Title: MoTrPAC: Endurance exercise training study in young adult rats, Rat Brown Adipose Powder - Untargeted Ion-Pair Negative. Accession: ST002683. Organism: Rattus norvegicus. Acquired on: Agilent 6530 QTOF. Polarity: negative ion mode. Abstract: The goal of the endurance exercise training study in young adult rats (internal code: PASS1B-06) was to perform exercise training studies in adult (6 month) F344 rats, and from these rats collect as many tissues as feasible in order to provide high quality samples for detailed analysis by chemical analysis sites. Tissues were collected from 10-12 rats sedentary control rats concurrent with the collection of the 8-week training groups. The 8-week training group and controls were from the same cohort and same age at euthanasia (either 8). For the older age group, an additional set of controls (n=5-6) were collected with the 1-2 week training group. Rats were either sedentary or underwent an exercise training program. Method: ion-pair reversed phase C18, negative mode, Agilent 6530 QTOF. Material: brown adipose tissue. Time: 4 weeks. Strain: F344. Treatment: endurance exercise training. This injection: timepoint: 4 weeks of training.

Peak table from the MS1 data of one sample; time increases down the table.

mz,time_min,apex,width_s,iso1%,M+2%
310.203,0.30,1.2e4,7,21,-
119.036,0.30,2.9e3,12,-,-
957.970,0.41,1.0e4,4,-,-
1062.019,0.41,9.8e3,4,-,-
1155.977,0.41,8.4e3,4,-,-
368.919,0.46,2.4e3,44,-,-
258.992,0.58,2.3e3,44,-,-
452.914,0.65,2.5e3,48,-,-
558.962,0.80,2.4e3,13,-,-
116.929,0.96,8.3e3,20,-,-
1126.959,1.03,2.7e3,9,-,-
627.043,1.04,1.1e4,6,-,-
487.023,1.04,1.0e4,10,-,-
748.022,1.04,1.0e4,8,-,-
758.969,1.04,7.4e3,9,-,-
1116.945,1.04,7.2e3,6,-,-
650.041,1.04,7.0e3,8,-,-
1043.959,1.04,5.8e3,7,-,-
864.981,1.04,4.7e3,7,-,-
602.986,1.04,4.5e3,7,-,-
1118.943,1.04,4.4e3,6,-,-
674.967,1.06,1.1e4,5,-,-
980.058,1.06,9.6e3,5,-,-
1018.969,1.06,8.9e3,4,-,-
306.040,1.06,8.6e3,5,-,-
772.949,1.06,8.3e3,5,-,-
1034.940,1.06,7.5e3,6,-,-
938.960,1.06,7.2e3,5,-,-
856.954,1.06,6.7e3,5,-,-
1020.969,1.06,6.0e3,5,-,-
954.933,1.06,5.3e3,5,-,-
1036.942,1.06,5.1e3,5,-,-
224.033,1.06,4.5e3,6,-,-
480.006,1.08,9.8e3,5,-,-
396.998,1.08,8.5e3,5,-,-
299.016,1.08,8.1e3,5,-,-
1100.975,1.08,7.0e3,4,-,-
496.980,1.08,6.9e3,4,-,-
952.940,1.08,6.3e3,5,-,-
870.932,1.08,5.7e3,5,-,-
592.961,1.08,4.8e3,5,-,-
1050.934,1.08,4.4e3,10,-,-
1148.921,1.08,4.3e3,10,-,-
1197.927,1.08,4.0e3,7,-,-
1027.984,1.08,2.9e3,6,-,-
587.087,1.08,2.6e3,5,-,-
1171.921,1.09,1.1e4,7,-,-
1157.931,1.09,7.7e3,8,73,-
1180.956,1.09,5.9e3,7,50,-
1082.970,1.09,4.4e3,6,-,-
1124.971,1.11,1.0e4,5,41,-
1106.859,1.11,1.0e4,6,-,-
337.990,1.11,9.8e3,5,-,-
813.920,1.11,9.4e3,5,-,-
977.937,1.11,9.1e3,5,97,-
716.939,1.11,9.1e3,5,-,-
254.980,1.11,8.5e3,5,-,-
1114.928,1.11,7.1e3,5,-,-
1092.893,1.11,6.9e3,5,-,-
354.960,1.11,6.8e3,5,-,-
1147.937,1.11,6.3e3,7,-,-
1016.936,1.11,6.3e3,6,-,-
1195.928,1.11,6.1e3,6,-,-
827.899,1.11,6.1e3,5,-,-
634.930,1.11,6.0e3,6,-,-
1105.925,1.11,6.0e3,4,-,-
1174.900,1.11,5.9e3,5,-,-
1015.935,1.11,5.1e3,5,-,-
1162.914,1.11,5.0e3,7,-,-
1179.949,1.11,4.8e3,7,-,-
1049.960,1.11,4.7e3,8,-,-
830.895,1.11,4.5e3,5,-,-
1032.908,1.11,4.4e3,5,-,-
881.031,1.11,4.2e3,6,-,-
421.996,1.11,4.1e3,5,-,-
799.022,1.11,4.0e3,6,-,-
536.951,1.11,4.0e3,5,-,-
1130.960,1.11,3.8e3,8,92,-
1099.948,1.11,3.4e3,5,-,-
603.061,1.11,3.3e3,6,-,-
1061.016,1.11,2.4e3,6,-,-
991.021,1.13,7.7e3,5,-,-
618.950,1.13,7.2e3,10,-,-
1089.935,1.13,6.3e3,8,-,-
909.019,1.13,5.7e3,6,-,-
1171.004,1.13,4.9e3,6,-,-
729.034,1.13,4.7e3,6,-,-
783.049,1.13,4.3e3,6,-,-
863.090,1.13,4.3e3,6,-,-
1081.965,1.13,4.0e3,6,-,-
701.041,1.13,3.7e3,6,-,-
1189.946,1.13,3.7e3,7,-,-
979.008,1.13,3.6e3,5,-,-
827.018,1.13,3.5e3,6,-,-
963.031,1.13,3.2e3,6,-,-
994.973,1.16,2.8e3,10,-,-
981.018,1.19,3.7e3,6,-,-
239.078,1.21,7.6e3,3,-,-
88.041,1.21,5.2e3,3,-,-
131.046,1.23,9.9e3,4,-,-
242.080,1.23,8.6e3,4,-,-
325.125,1.23,8.4e3,3,14,-
750.198,1.24,5.9e3,3,-,-
918.261,1.24,5.5e3,5,-,-
875.216,1.24,5.3e3,5,-,-
902.249,1.24,4.3e3,3,-,-
721.180,1.24,2.2e3,5,-,-
839.121,1.26,1.1e4,3,-,-
883.161,1.26,1.0e4,5,-,-
589.092,1.26,8.7e3,5,-,-
1186.637,1.26,8.4e3,3,-,-
714.108,1.26,5.4e3,4,-,-
1125.242,1.26,5.4e3,4,-,-
1125.631,1.26,5.3e3,4,-,-
1000.229,1.26,4.6e3,4,-,-
1123.257,1.28,5.7e3,4,-,-
743.143,1.28,4.4e3,4,-,-
998.242,1.28,4.2e3,4,-,-
394.104,1.28,3.1e3,6,-,-
916.238,1.28,2.6e3,4,-,-
468.140,1.29,1.1e4,5,20,-
491.116,1.29,3.5e3,5,-,-
376.034,1.29,3.0e3,5,-,-
304.072,1.29,2.7e3,8,-,-
111.948,1.29,2.5e3,8,-,-
1018.286,1.31,8.3e3,4,-,-
622.186,1.31,7.4e3,4,-,-
339.063,1.31,2.3e3,7,-,-
387.164,1.33,9.7e3,4,-,-
708.222,1.33,9.1e3,3,-,-
899.319,1.33,6.8e3,4,-,-
643.248,1.33,6.4e3,5,-,-
174.089,1.33,6.1e3,3,-,-
839.292,1.33,4.7e3,3,-,-
131.083,1.33,3.0e3,5,-,-
298.115,1.33,2.3e3,7,-,-
628.178,1.33,2.3e3,3,-,-
310.126,1.34,8.5e3,5,-,-
118.052,1.34,6.2e3,7,-,-
396.121,1.34,5.4e3,4,-,-
1045.010,1.34,4.6e3,5,-,-
426.132,1.34,3.5e3,4,-,-
334.082,1.34,3.5e3,5,-,-
472.180,1.34,3.2e3,4,-,-
166.030,1.34,2.9e3,4,-,-
157.037,1.34,2.6e3,4,-,-
328.127,1.34,2.2e3,4,-,-
283.115,1.36,4.1e3,4,-,-
478.112,1.36,3.8e3,5,-,-
189.089,1.36,3.6e3,4,-,-
360.154,1.36,2.5e3,5,-,-
89.026,1.36,2.3e3,16,-,-
98.008,1.38,6.0e3,4,-,-
536.164,1.38,5.3e3,3,-,-
114.057,1.38,4.9e3,5,-,-
169.009,1.38,4.4e3,4,-,-
411.097,1.38,2.9e3,4,-,-
139.986,1.38,2.5e3,8,-,-
173.093,1.39,1.1e4,4,-,-
313.129,1.39,1.1e4,4,-,-
594.214,1.39,9.4e3,3,-,-
255.110,1.39,7.7e3,5,-,-
307.074,1.39,7.3e3,7,-,-
781.255,1.39,4.3e3,5,-,-
866.302,1.39,3.4e3,4,-,-
412.149,1.39,3.1e3,4,-,-
496.193,1.39,3.0e3,3,-,-
352.075,1.39,2.6e3,4,-,-
369.100,1.41,1.2e4,4,-,-
552.167,1.41,9.2e3,4,29,-
735.231,1.41,6.3e3,4,-,-
425.146,1.41,6.2e3,5,-,-
693.186,1.41,3.8e3,3,-,-
608.213,1.41,3.7e3,5,-,-
637.213,1.41,3.4e3,6,-,-
918.299,1.41,3.0e3,4,-,-
271.106,1.41,2.5e3,9,-,-
464.097,1.43,9.5e3,5,-,-
506.144,1.43,6.9e3,5,-,-
281.031,1.43,6.4e3,5,-,-
689.210,1.43,6.3e3,5,25,-
647.164,1.43,5.9e3,6,-,-
406.149,1.43,5.0e3,4,-,-
359.158,1.43,4.7e3,4,-,-
830.229,1.43,4.4e3,5,-,-
788.182,1.43,4.2e3,5,29,-
121.089,1.43,4.0e3,8,-,-
314.028,1.43,3.9e3,14,-,-
211.001,1.43,3.6e3,5,-,-
482.203,1.43,2.8e3,5,-,-
304.155,1.43,2.8e3,5,-,-
346.055,1.43,2.8e3,13,-,-
408.147,1.43,2.7e3,4,-,-
872.274,1.43,2.6e3,5,-,-
129.020,1.43,2.6e3,11,-,-
448.092,1.43,2.5e3,6,-,-
566.165,1.43,2.5e3,4,-,-
749.232,1.43,2.4e3,5,-,-
418.137,1.43,2.3e3,7,-,-
982.993,1.43,2.3e3,42,-,-
173.010,1.44,7.7e3,10,-,-
255.132,1.44,6.9e3,8,-,-
59.015,1.44,5.3e3,17,-,-
296.135,1.44,4.7e3,9,-,-
349.092,1.44,4.5e3,8,-,-
331.119,1.44,4.4e3,8,-,-
99.009,1.44,2.8e3,11,-,-
388.176,1.44,2.4e3,7,-,-
351.091,1.44,2.2e3,5,-,-
279.073,1.46,6.9e3,10,-,-
112.988,1.46,3.2e3,10,-,-
214.182,1.46,3.1e3,7,-,-
292.034,1.46,2.9e3,12,-,-
142.999,1.46,2.7e3,12,-,-
412.116,1.46,2.6e3,8,-,-
355.060,1.46,2.6e3,8,-,-
239.115,1.46,2.3e3,13,-,-
274.061,1.48,5.3e3,9,-,-
431.095,1.48,3.1e3,9,-,-
356.065,1.49,2.7e3,9,-,-
198.075,1.51,6.2e3,12,-,-
852.210,1.54,2.8e3,13,34,-
324.082,1.56,2.7e3,15,-,-
832.143,1.58,2.2e3,6,-,-
669.144,1.59,3.8e3,15,-,-
810.164,1.59,2.8e3,14,-,-
605.116,1.61,4.3e3,9,-,-
222.015,1.61,3.9e3,12,-,-
486.079,1.61,2.9e3,16,-,-
627.097,1.61,2.9e3,10,-,-
768.115,1.61,2.5e3,8,-,-
303.013,1.63,7.1e3,8,15,-
444.032,1.64,3.3e3,9,-,-
383.097,1.64,2.9e3,7,-,-
319.983,1.66,4.6e3,9,-,-
401.987,1.69,2.8e3,9,-,-
211.001,1.71,3.8e3,12,-,-
243.063,1.71,3.3e3,8,-,-
282.054,1.74,5.2e3,6,-,-
326.002,1.74,3.2e3,13,-,-
406.010,1.79,5.5e3,11,-,-
311.045,1.79,3.5e3,10,-,-
659.044,1.79,2.3e3,9,61,-
230.047,1.81,1.2e4,9,12,-
395.063,1.81,9.5e3,6,15,11
477.066,1.81,7.1e3,8,26,18
328.107,1.81,6.8e3,10,27,-
413.036,1.81,5.3e3,8,-,-
295.040,1.81,5.0e3,7,-,-
495.038,1.81,4.3e3,7,-,-
559.069,1.81,4.3e3,9,-,-
481.994,1.81,3.5e3,14,-,-
570.014,1.81,3.4e3,11,-,-
577.041,1.81,3.2e3,7,-,-
484.092,1.81,3.2e3,6,-,-
394.053,1.81,2.9e3,9,-,-
483.083,1.81,2.2e3,9,-,-
497.036,1.81,2.2e3,8,-,-
306.033,1.83,1.2e4,10,16,-
226.084,1.83,1.0e4,11,13,-
324.006,1.83,4.5e3,10,-,-
233.022,1.83,4.5e3,8,-,-
312.050,1.83,3.6e3,9,-,-
563.999,1.83,3.5e3,10,-,-
566.095,1.83,3.1e3,8,-,-
401.080,1.83,3.1e3,8,-,-
408.007,1.83,3.0e3,11,-,-
415.034,1.83,3.0e3,7,-,-
263.985,1.83,2.9e3,8,-,-
653.025,1.83,2.6e3,10,43,74
388.036,1.84,9.4e3,10,17,-
470.039,1.84,5.4e3,11,24,-
488.012,1.84,5.2e3,12,26,50
464.021,1.84,3.1e3,13,-,-
546.024,1.84,2.2e3,12,-,-
236.972,1.86,5.3e3,23,-,-
552.043,1.86,3.5e3,10,-,-
61.989,1.86,2.9e3,11,-,-
646.001,1.86,2.7e3,9,-,-
143.992,1.89,5.0e3,11,-,-
482.984,1.89,3.4e3,19,-,-
146.966,1.89,3.1e3,21,-,-
476.966,1.89,3.0e3,19,-,-
576.943,1.89,2.7e3,18,-,-
206.010,1.89,2.7e3,23,-,-
505.000,1.89,2.3e3,17,-,-
394.962,1.89,2.2e3,13,-,-
141.017,1.91,1.1e4,29,-,-
434.952,1.91,2.8e3,19,-,-
480.986,1.93,7.2e3,18,-,-
422.999,1.93,2.9e3,18,-,-
305.023,1.93,2.7e3,22,-,-
340.995,1.93,2.4e3,20,-,-
534.925,1.93,2.2e3,16,-,-
516.955,1.96,3.5e3,16,-,-
387.027,1.96,3.2e3,20,-,-
456.997,1.99,5.7e3,19,-,-
498.982,1.99,3.8e3,14,-,-
621.001,1.99,3.8e3,16,-,-
545.015,1.99,3.7e3,16,-,-
490.965,1.99,3.6e3,11,-,-
720.974,1.99,2.7e3,18,-,-
627.018,1.99,2.4e3,17,-,-
644.988,1.99,2.3e3,14,-,-
234.976,2.01,1.1e4,23,-,-
321.019,2.01,3.9e3,10,-,-
574.956,2.01,3.2e3,13,-,-
232.999,2.01,3.1e3,11,-,-
334.972,2.01,2.6e3,15,-,-
408.962,2.01,2.5e3,11,-,-
135.031,2.03,1.2e4,14,-,-
381.010,2.03,1.1e4,18,-,-
374.993,2.03,8.1e3,17,-,-
375.021,2.03,7.0e3,11,-,-
398.982,2.03,6.7e3,20,25,48
492.960,2.03,4.4e3,9,-,-
316.979,2.03,4.3e3,31,-,-
414.978,2.03,4.3e3,11,-,-
392.966,2.03,4.2e3,25,-,-
293.051,2.03,3.9e3,9,-,-
580.985,2.03,3.0e3,14,-,-
640.969,2.03,2.5e3,17,-,-
463.013,2.04,1.0e4,16,-,-
397.005,2.04,8.7e3,11,-,-
556.971,2.04,6.5e3,17,-,-
315.003,2.04,5.3e3,8,-,-
332.975,2.04,4.9e3,11,-,-
638.974,2.04,4.1e3,16,-,-
479.002,2.04,4.1e3,10,-,-
558.968,2.04,3.6e3,17,-,-
293.020,2.04,3.3e3,11,-,-
510.935,2.04,3.3e3,15,-,-
592.939,2.04,3.3e3,16,37,62
252.968,2.04,3.0e3,10,-,-
562.988,2.04,2.9e3,18,-,-
451.037,2.04,2.7e3,5,-,-
220.009,2.04,2.6e3,12,-,-
532.929,2.04,2.6e3,19,-,-
282.027,2.04,2.2e3,9,-,-
299.007,2.06,1.1e4,18,13,-
250.972,2.06,6.5e3,11,-,-
474.969,2.06,6.4e3,18,-,-
539.001,2.06,5.7e3,17,-,-
416.976,2.06,4.2e3,13,-,-
656.957,2.06,3.6e3,13,-,-
496.978,2.06,3.5e3,8,-,-
572.965,2.06,3.3e3,12,-,-
590.944,2.06,2.4e3,8,-,-
318.976,2.06,2.2e3,22,-,-
403.022,2.06,2.2e3,13,-,-
590.937,2.08,2.3e3,12,-,-
632.955,2.08,2.3e3,18,-,-
262.070,2.13,4.7e3,10,-,-
338.056,2.14,8.3e3,6,-,-
356.029,2.14,4.6e3,9,-,-
420.059,2.14,4.5e3,11,-,-
361.140,2.16,2.6e3,6,-,-
497.151,2.16,2.5e3,8,-,-
573.133,2.16,2.3e3,10,-,-
409.129,2.18,9.6e3,9,-,-
415.147,2.18,5.6e3,9,-,-
491.132,2.18,4.7e3,12,41,-
189.097,2.18,4.3e3,10,-,-
580.169,2.18,3.6e3,9,41,-
405.104,2.18,3.4e3,8,-,-
250.951,2.18,3.3e3,9,-,-
507.158,2.18,3.0e3,10,-,-
398.062,2.18,3.0e3,12,-,-
392.152,2.18,2.7e3,7,-,-
327.063,2.18,2.7e3,12,-,-
509.106,2.18,2.4e3,12,-,-
570.138,2.18,2.3e3,8,-,-
633.279,2.19,5.3e3,8,37,-
427.101,2.19,4.1e3,9,-,-
733.244,2.19,3.2e3,8,-,-
519.119,2.19,3.1e3,8,-,-
520.156,2.19,2.9e3,8,-,-
598.137,2.19,2.4e3,9,-,-
448.194,2.21,5.5e3,7,-,-
498.174,2.21,5.0e3,7,45,48
339.163,2.21,4.7e3,7,-,-
639.297,2.21,4.4e3,5,-,-
536.209,2.21,3.9e3,8,-,-
568.223,2.21,3.8e3,8,-,-
651.251,2.21,3.8e3,5,-,-
783.223,2.21,3.3e3,6,-,-
689.283,2.21,3.2e3,6,-,-
548.154,2.21,3.0e3,7,-,-
492.240,2.21,2.6e3,7,-,-
701.229,2.21,2.6e3,6,-,-
453.192,2.21,2.4e3,10,-,-
836.339,2.21,2.4e3,5,-,-
450.193,2.21,2.4e3,6,-,-
480.202,2.23,1.2e4,8,25,-
436.242,2.23,1.0e4,6,19,-
430.224,2.23,9.1e3,7,-,-
304.103,2.23,9.1e3,11,-,-
486.221,2.23,8.8e3,8,23,-
354.083,2.23,5.4e3,10,29,-
562.206,2.23,5.4e3,8,38,-
